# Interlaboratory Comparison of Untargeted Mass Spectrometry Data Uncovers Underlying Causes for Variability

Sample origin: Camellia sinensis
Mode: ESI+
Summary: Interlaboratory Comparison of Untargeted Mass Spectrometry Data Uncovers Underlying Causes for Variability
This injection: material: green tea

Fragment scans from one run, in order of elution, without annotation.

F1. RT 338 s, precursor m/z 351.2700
<peaks>
105.070=85
133.103=156
135.118=117
145.100=74
147.116=225
149.134=180
159.118=78
161.133=308
171.117=82
175.149=91
231.211=124
241.195=257
259.206=999
260.210=217
</peaks>

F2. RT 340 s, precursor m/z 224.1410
<peaks>
79.055=63
93.070=355
100.112=176
101.950=135
119.050=69
121.065=281
143.116=44
165.055=999
166.057=86
</peaks>

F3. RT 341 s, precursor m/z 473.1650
<peaks>
149.025=62
193.048=43
341.062=130
385.091=477
386.094=107
429.117=999
430.122=232
</peaks>

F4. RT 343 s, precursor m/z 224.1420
<peaks>
58.066=50
79.054=87
91.055=41
93.071=259
100.113=135
101.951=256
121.065=273
143.118=51
165.055=999
166.060=93
</peaks>

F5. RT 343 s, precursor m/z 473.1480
<peaks>
271.206=396
319.232=227
385.095=351
395.258=302
397.309=223
427.358=823
429.118=665
437.340=489
445.364=438
446.367=292
455.324=440
455.349=913
456.353=472
473.142=999
</peaks>

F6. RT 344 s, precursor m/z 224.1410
<peaks>
58.065=43
79.055=97
93.071=328
100.113=139
101.951=163
119.050=56
121.066=289
122.068=43
142.978=40
143.119=64
165.056=999
166.059=80
</peaks>

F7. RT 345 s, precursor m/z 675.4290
<peaks>
109.099=302
147.117=276
184.074=830
269.142=302
279.202=502
283.145=680
283.160=270
365.160=301
409.163=999
600.319=276
657.417=429
658.426=568
659.347=383
673.153=492
</peaks>

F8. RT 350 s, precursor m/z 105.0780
<peaks>
66.035=148
69.943=116
77.037=380
78.039=197
79.058=267
80.060=218
87.007=162
91.056=260
103.054=999
</peaks>

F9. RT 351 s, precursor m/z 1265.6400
<peaks>
163.061=483
309.082=305
339.094=861
407.331=492
419.332=646
425.342=341
437.342=851
438.344=280
455.350=350
479.353=342
497.364=999
498.368=391
515.373=488
555.381=271
</peaks>

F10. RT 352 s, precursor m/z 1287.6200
<peaks>
419.334=48
597.412=82
625.160=999
626.159=245
627.173=89
685.410=203
686.412=108
</peaks>

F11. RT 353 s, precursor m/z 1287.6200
<peaks>
419.329=41
625.158=999
626.160=231
626.185=65
627.161=57
685.390=68
685.418=126
686.405=107
923.442=44
</peaks>

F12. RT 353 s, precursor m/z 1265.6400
<peaks>
163.061=700
339.091=999
407.328=798
419.330=738
425.343=546
437.341=825
449.339=307
455.347=299
467.356=413
479.353=302
497.366=420
567.379=415
585.392=481
603.407=385
</peaks>

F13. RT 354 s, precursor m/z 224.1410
<peaks>
58.064=46
79.054=77
91.053=48
93.070=457
94.074=78
100.111=64
101.950=219
119.047=42
120.053=40
121.066=365
138.971=63
165.055=999
166.059=108
</peaks>

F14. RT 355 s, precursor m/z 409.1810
<peaks>
83.051=204
121.100=211
139.040=215
155.001=235
165.136=291
175.145=387
184.070=260
215.140=235
284.056=201
288.039=246
307.147=339
310.277=999
335.246=225
393.679=325
</peaks>

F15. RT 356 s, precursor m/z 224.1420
<peaks>
79.053=128
93.071=290
100.113=78
101.950=177
119.051=70
121.064=315
143.119=45
165.055=999
166.057=135
</peaks>

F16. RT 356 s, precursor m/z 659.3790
<peaks>
184.075=130
207.099=461
239.133=101
269.141=117
283.151=999
283.166=225
284.155=165
315.184=102
345.187=114
359.206=173
377.036=95
537.131=177
597.321=108
659.370=160
</peaks>

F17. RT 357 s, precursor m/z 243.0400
<peaks>
72.044=999
76.023=114
133.052=198
136.021=99
149.030=184
153.979=595
154.987=81
162.080=565
164.040=333
178.058=82
179.065=688
180.068=76
194.053=82
195.059=345
</peaks>

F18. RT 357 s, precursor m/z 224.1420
<peaks>
58.066=53
79.056=47
93.071=291
100.112=61
101.950=146
119.050=67
121.065=308
165.055=999
166.060=79
</peaks>

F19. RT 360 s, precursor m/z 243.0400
<peaks>
72.044=999
76.022=174
100.082=165
119.089=313
124.084=230
125.097=233
133.052=182
136.021=179
149.032=217
162.072=182
165.079=199
187.146=347
225.163=492
226.084=233
</peaks>

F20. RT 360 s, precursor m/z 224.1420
<peaks>
58.066=50
79.054=120
93.071=284
100.112=86
101.950=219
119.051=51
121.065=380
137.965=43
165.056=999
166.059=75
</peaks>

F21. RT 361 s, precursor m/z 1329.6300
<peaks>
555.382=100
625.159=999
626.159=172
627.165=91
727.417=855
728.425=313
729.424=111
731.412=79
1307.596=58
</peaks>

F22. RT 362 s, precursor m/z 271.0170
<peaks>
72.045=999
165.981=86
173.131=45
225.947=104
</peaks>

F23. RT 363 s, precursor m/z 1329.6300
<peaks>
131.050=63
625.160=999
626.163=156
627.160=54
727.417=569
728.419=263
729.424=51
</peaks>

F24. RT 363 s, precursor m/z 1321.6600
<peaks>
131.050=342
163.060=397
279.108=255
339.094=413
401.320=263
419.332=516
437.340=215
537.372=799
538.375=187
555.383=999
556.387=290
567.388=182
627.406=227
731.418=256
</peaks>

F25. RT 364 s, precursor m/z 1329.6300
<peaks>
555.388=62
625.159=999
626.158=214
627.162=52
727.419=668
728.424=297
729.427=66
</peaks>

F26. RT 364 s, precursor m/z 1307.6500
<peaks>
131.049=440
163.061=362
295.104=219
339.092=575
419.333=598
437.342=239
479.352=205
537.374=538
538.376=250
555.384=999
556.386=469
585.393=206
627.405=262
731.413=442
</peaks>

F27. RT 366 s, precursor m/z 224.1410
<peaks>
79.054=81
93.071=309
100.113=80
101.951=206
121.066=276
165.055=999
166.058=101
</peaks>

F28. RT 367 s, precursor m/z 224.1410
<peaks>
79.055=83
93.070=312
101.950=230
121.066=306
165.055=999
166.060=77
</peaks>

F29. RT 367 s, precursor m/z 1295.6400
<peaks>
187.150=136
273.058=187
339.092=207
343.065=155
421.342=134
435.321=346
453.340=165
557.357=235
575.369=325
585.370=326
625.156=999
625.180=258
626.146=135
626.174=136
</peaks>

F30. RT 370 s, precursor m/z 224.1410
<peaks>
79.054=90
93.071=272
100.113=61
101.950=219
121.065=327
165.055=999
166.059=103
</peaks>

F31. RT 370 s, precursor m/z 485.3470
<peaks>
105.066=102
149.134=99
175.148=999
176.150=85
201.124=132
219.140=140
233.154=556
237.144=160
247.211=95
439.318=344
440.333=114
449.299=99
467.315=575
468.325=141
</peaks>

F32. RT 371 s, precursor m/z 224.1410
<peaks>
60.082=60
79.055=59
93.069=312
100.114=45
101.952=210
119.050=41
121.065=237
122.069=47
137.964=43
165.056=999
166.059=76
</peaks>

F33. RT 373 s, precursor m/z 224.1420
<peaks>
58.067=43
93.070=279
99.970=45
100.113=60
101.950=158
119.049=59
121.064=295
122.066=43
165.056=999
166.060=137
</peaks>

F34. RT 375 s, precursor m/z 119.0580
<peaks>
58.066=128
59.073=65
77.040=219
77.048=72
78.040=90
91.054=999
93.069=168
</peaks>

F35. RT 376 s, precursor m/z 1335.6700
<peaks>
131.049=212
279.111=206
417.316=271
435.326=867
436.331=337
453.334=999
454.337=421
471.346=256
553.393=229
583.377=594
584.383=348
601.390=958
602.391=407
619.398=390
</peaks>

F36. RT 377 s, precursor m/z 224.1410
<peaks>
79.054=86
93.071=303
101.950=196
121.065=330
137.965=45
165.055=999
166.060=70
</peaks>

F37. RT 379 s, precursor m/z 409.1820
<peaks>
122.104=57
133.094=53
184.074=85
265.185=49
275.135=50
277.109=66
288.044=139
335.215=46
339.167=105
369.164=66
377.181=49
394.245=58
394.292=60
409.182=999
</peaks>

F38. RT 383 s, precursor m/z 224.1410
<peaks>
79.054=65
93.070=430
101.950=227
121.065=275
122.071=40
165.055=999
166.059=118
</peaks>

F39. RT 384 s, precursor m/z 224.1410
<peaks>
79.055=91
93.071=267
100.113=48
101.950=146
119.049=45
121.066=276
165.056=999
166.059=73
</peaks>

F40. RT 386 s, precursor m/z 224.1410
<peaks>
60.081=42
79.056=67
93.071=327
101.950=207
119.050=47
121.066=323
142.975=47
165.056=999
166.059=148
</peaks>

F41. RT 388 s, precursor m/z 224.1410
<peaks>
58.066=41
79.055=88
93.071=399
99.970=44
101.950=234
119.051=51
121.066=330
142.978=40
165.055=999
166.059=89
</peaks>

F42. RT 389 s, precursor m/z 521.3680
<peaks>
125.097=170
147.118=149
161.132=200
171.103=545
175.146=150
227.127=360
241.197=406
245.138=869
246.139=142
259.205=999
260.208=226
333.243=767
334.247=217
503.336=445
</peaks>

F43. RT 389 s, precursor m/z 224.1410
<peaks>
58.065=52
79.054=145
93.072=426
100.113=74
101.951=212
121.066=370
142.976=52
165.055=999
166.059=89
</peaks>

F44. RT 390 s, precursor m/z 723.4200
<peaks>
83.051=152
131.052=288
184.075=327
191.183=218
419.328=173
659.133=999
660.134=316
661.140=185
705.385=642
706.359=147
706.385=160
707.395=156
</peaks>

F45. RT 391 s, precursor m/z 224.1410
<peaks>
79.055=54
91.054=44
93.070=199
101.951=199
121.066=319
142.976=43
165.056=999
166.061=98
</peaks>

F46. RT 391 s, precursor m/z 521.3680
<peaks>
125.100=237
161.130=342
171.103=499
227.129=232
231.212=170
241.194=317
245.139=905
246.139=128
259.205=999
260.210=272
333.244=459
334.246=234
503.335=363
504.334=167
</peaks>

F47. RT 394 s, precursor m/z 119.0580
<peaks>
58.059=293
58.065=472
59.071=261
61.011=93
77.039=842
78.040=122
82.049=67
91.055=999
92.057=217
93.067=136
94.077=101
103.056=88
</peaks>

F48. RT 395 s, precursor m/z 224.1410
<peaks>
58.065=79
79.054=92
93.070=336
100.112=71
101.950=248
119.049=67
121.065=385
142.978=66
165.056=999
166.059=101
182.960=54
</peaks>

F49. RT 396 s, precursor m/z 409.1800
<peaks>
95.087=769
134.105=539
184.073=685
193.130=596
227.141=395
236.163=934
271.099=539
277.214=697
290.022=539
311.127=532
316.243=409
322.658=618
347.231=999
351.140=568
</peaks>

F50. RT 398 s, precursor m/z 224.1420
<peaks>
79.054=57
91.056=50
93.070=310
99.968=51
101.950=245
121.066=251
142.973=58
165.055=999
166.058=62
</peaks>

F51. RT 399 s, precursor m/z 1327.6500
<peaks>
419.333=60
537.377=60
573.394=62
578.392=69
585.404=65
613.378=56
625.162=999
626.157=234
626.186=122
627.166=59
725.418=245
725.455=207
726.445=264
1001.982=62
</peaks>

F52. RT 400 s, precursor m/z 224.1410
<peaks>
79.053=84
93.070=335
101.950=197
121.066=283
165.055=999
166.057=92
</peaks>

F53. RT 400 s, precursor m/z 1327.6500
<peaks>
163.059=89
273.060=103
321.087=155
335.077=126
419.335=340
425.335=119
489.373=89
585.395=118
625.120=246
625.162=999
626.165=380
683.424=97
725.443=677
726.444=324
</peaks>

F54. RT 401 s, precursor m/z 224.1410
<peaks>
79.055=98
91.053=49
93.070=323
101.951=226
121.066=318
122.068=50
165.055=999
166.059=189
</peaks>

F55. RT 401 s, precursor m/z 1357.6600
<peaks>
419.340=305
435.329=202
489.371=191
625.159=999
627.154=199
655.163=551
655.189=289
656.157=280
656.183=337
755.435=305
756.452=203
860.138=194
994.455=282
1155.212=341
</peaks>

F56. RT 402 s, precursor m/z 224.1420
<peaks>
58.065=58
79.055=61
91.056=41
93.070=392
101.951=244
121.066=389
165.056=999
166.058=123
</peaks>

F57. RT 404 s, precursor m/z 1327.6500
<peaks>
191.178=84
201.127=106
401.319=105
419.330=220
437.337=139
507.388=125
585.398=86
586.395=121
625.159=999
626.159=300
627.156=98
725.415=94
725.446=198
1325.647=167
</peaks>

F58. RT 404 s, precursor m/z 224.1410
<peaks>
79.054=116
93.070=329
94.076=45
100.113=56
101.951=212
119.049=61
121.065=328
142.978=40
165.055=999
166.055=90
</peaks>

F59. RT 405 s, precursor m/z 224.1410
<peaks>
79.055=135
91.054=42
93.070=397
101.950=293
119.049=55
121.066=295
137.964=40
142.977=49
165.055=999
166.058=91
</peaks>

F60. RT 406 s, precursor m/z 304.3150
<peaks>
69.069=72
91.055=484
107.088=62
109.104=66
133.099=63
137.095=53
139.039=184
163.065=60
181.916=86
184.885=78
212.237=999
213.242=356
215.060=94
263.213=72
</peaks>

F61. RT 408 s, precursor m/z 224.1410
<peaks>
79.054=101
93.071=342
101.951=149
121.066=261
165.055=999
166.058=110
</peaks>

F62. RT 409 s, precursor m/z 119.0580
<peaks>
77.038=211
79.016=49
91.054=999
92.061=114
</peaks>

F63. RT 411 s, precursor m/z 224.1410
<peaks>
58.064=42
79.055=50
91.054=45
93.070=343
100.113=58
101.951=159
119.050=46
121.066=242
165.055=999
166.061=111
</peaks>

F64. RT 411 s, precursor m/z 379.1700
<peaks>
136.928=525
145.096=501
181.081=404
182.161=428
184.072=404
201.052=581
229.035=460
237.156=428
237.189=460
263.130=799
333.149=999
346.286=670
348.065=420
355.221=598
</peaks>

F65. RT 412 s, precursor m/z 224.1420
<peaks>
58.066=47
79.055=121
93.070=367
101.950=160
121.067=328
142.977=42
165.055=999
166.059=72
</peaks>

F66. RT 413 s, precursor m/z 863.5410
<peaks>
131.048=217
184.075=999
211.141=189
263.090=219
443.776=191
596.366=197
623.452=216
685.412=247
782.409=479
784.393=192
828.525=234
844.527=480
845.527=475
846.526=278
</peaks>

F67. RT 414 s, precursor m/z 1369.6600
<peaks>
204.910=88
625.159=999
626.160=244
767.449=718
768.456=277
769.449=95
</peaks>

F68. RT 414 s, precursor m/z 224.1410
<peaks>
79.054=51
91.053=41
93.070=290
101.950=281
121.065=249
142.979=43
165.055=999
166.059=89
</peaks>

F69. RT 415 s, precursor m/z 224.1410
<peaks>
58.065=51
79.056=53
93.070=314
94.072=43
101.950=225
121.065=253
165.056=999
166.061=82
</peaks>

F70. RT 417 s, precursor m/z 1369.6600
<peaks>
91.912=398
247.115=297
417.149=308
625.140=314
625.158=999
627.160=409
723.404=308
735.409=432
767.454=628
768.434=394
859.491=336
1087.942=353
1137.617=325
1308.498=325
</peaks>

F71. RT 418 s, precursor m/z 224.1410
<peaks>
58.067=42
79.054=63
93.071=327
101.951=268
119.051=71
121.065=243
165.055=999
166.061=118
207.033=109
</peaks>

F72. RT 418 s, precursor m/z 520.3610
<peaks>
184.075=999
185.080=46
229.144=42
337.275=116
502.323=41
520.354=73
</peaks>

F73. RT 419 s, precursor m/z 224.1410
<peaks>
79.055=70
91.054=46
93.070=346
100.112=42
101.950=228
121.065=263
122.070=50
165.055=999
166.055=79
</peaks>

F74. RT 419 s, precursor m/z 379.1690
<peaks>
109.100=55
119.050=999
120.054=114
221.117=309
222.121=46
235.030=77
243.096=54
284.128=54
341.209=43
</peaks>

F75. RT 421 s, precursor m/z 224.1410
<peaks>
79.054=56
91.055=58
93.070=196
100.111=59
101.951=161
119.048=54
121.066=284
165.055=999
166.059=92
</peaks>

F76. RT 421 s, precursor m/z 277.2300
<peaks>
79.055=184
81.070=437
93.071=498
95.086=317
97.102=203
107.086=460
121.101=501
123.120=187
135.116=999
147.116=185
149.133=434
163.150=209
195.926=192
201.045=186
</peaks>

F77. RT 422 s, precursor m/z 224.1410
<peaks>
58.064=57
79.054=133
93.070=404
100.112=49
101.950=237
121.065=296
137.968=46
142.980=44
165.055=999
166.058=92
</peaks>

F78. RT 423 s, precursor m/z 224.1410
<peaks>
79.054=101
93.071=271
100.114=45
101.951=209
121.065=398
137.966=58
142.975=53
144.139=40
165.056=999
166.060=73
</peaks>

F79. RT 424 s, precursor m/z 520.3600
<peaks>
104.108=586
184.074=999
185.078=47
337.273=40
502.327=285
503.336=73
</peaks>

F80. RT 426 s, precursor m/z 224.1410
<peaks>
79.054=51
93.070=320
94.074=53
101.951=243
121.065=298
165.055=999
166.059=80
</peaks>

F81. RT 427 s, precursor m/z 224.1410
<peaks>
60.083=50
63.062=41
79.054=99
91.054=60
93.070=356
94.075=74
101.951=245
110.084=49
114.947=45
121.066=377
165.054=999
166.060=136
182.962=51
</peaks>

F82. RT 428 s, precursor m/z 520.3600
<peaks>
104.108=658
135.081=98
184.074=999
185.079=94
227.126=92
229.152=70
245.141=83
275.194=94
383.172=71
396.108=108
398.108=87
438.157=69
502.323=135
503.329=65
</peaks>

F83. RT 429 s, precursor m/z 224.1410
<peaks>
79.054=90
93.070=318
100.112=44
101.951=162
119.050=43
121.066=274
142.977=42
165.055=999
166.058=104
</peaks>

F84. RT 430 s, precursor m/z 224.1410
<peaks>
79.056=80
93.070=307
100.112=53
101.950=187
121.064=303
165.056=999
166.057=114
</peaks>

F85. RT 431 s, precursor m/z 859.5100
<peaks>
184.075=999
324.126=82
377.132=84
403.089=83
538.308=111
613.375=159
815.448=87
823.459=86
840.519=174
841.500=89
842.549=514
843.511=111
843.564=276
844.525=231
</peaks>

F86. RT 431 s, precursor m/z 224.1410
<peaks>
79.054=54
93.071=353
101.951=198
119.048=59
121.065=335
142.978=42
165.055=999
166.058=85
</peaks>

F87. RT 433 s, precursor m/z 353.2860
<peaks>
81.071=87
95.087=105
109.100=136
121.102=117
123.118=84
135.117=115
149.134=104
159.116=77
173.132=148
243.211=207
261.221=999
262.225=207
315.197=101
335.258=85
</peaks>

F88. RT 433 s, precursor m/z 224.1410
<peaks>
58.065=55
79.054=81
93.071=393
94.071=40
99.971=49
100.113=57
101.950=258
119.052=52
121.066=388
165.056=999
166.058=109
</peaks>

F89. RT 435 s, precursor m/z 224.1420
<peaks>
58.065=42
79.055=78
93.070=353
99.969=52
100.112=46
101.950=195
121.065=391
137.962=54
165.055=999
166.058=147
</peaks>

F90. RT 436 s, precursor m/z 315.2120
<peaks>
69.069=59
83.086=105
99.086=62
105.067=62
142.999=46
147.079=70
176.113=62
187.112=999
199.107=56
208.062=48
209.133=58
258.256=49
269.188=53
286.217=48
</peaks>

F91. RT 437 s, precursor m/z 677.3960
<peaks>
171.103=595
184.078=815
224.131=999
291.187=997
311.036=862
335.264=862
519.696=606
</peaks>
